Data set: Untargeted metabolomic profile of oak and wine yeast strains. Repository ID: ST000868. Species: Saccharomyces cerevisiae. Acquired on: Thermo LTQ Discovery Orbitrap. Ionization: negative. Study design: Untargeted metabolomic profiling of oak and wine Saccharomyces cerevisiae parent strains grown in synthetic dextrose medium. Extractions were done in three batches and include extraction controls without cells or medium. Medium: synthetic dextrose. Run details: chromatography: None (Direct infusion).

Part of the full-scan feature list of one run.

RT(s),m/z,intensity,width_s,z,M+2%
21,72.736,4.3e4,3,-,-
21,72.738,4.2e4,6,-,-
21,157.124,3.5e4,9,-,-
21,72.723,3.2e4,6,-,-
21,292.826,2.9e4,2,-,-
21,72.725,2.4e4,4,-,-
22,654.957,3.6e5,3,-,-
22,654.800,2.5e5,5,-,-
22,163.746,1.1e5,6,-,-
22,163.697,6.4e4,6,-,-
22,116.960,5.2e4,7,-,-
22,336.817,5.6e4,8,-,-
23,654.909,3.9e5,5,-,-
23,72.743,6.0e4,8,-,-
23,654.664,2.1e5,3,-,-
23,654.753,1.5e5,4,-,-
23,163.716,1.1e5,5,-,-
23,72.756,7.2e4,6,-,-
23,72.761,5.9e4,6,-,-
23,163.664,5.8e4,6,-,-
23,163.670,5.5e4,7,-,-
23,72.783,5.3e4,3,-,-
23,72.744,4.9e4,6,-,-
24,655.122,4.2e5,5,-,-
24,654.978,1.7e5,3,-,-
24,699.636,3.9e4,4,-,-
24,307.084,2.8e4,5,-,-
24,159.007,1.2e5,15,-,-
24,59.050,1.2e5,11,-,-
24,163.690,7.9e4,7,-,-
24,163.727,7.9e4,4,-,-
24,73.030,5.1e4,20,-,-
24,163.708,5.0e4,2,-,-
24,160.949,4.8e4,10,-,-
24,163.607,4.2e4,4,-,-
24,326.674,3.4e4,3,-,-
24,145.098,3.2e4,7,-,-
25,655.596,1.9e5,3,-,-
25,220.887,1.4e5,8,-,-
25,198.905,1.2e5,12,-,-
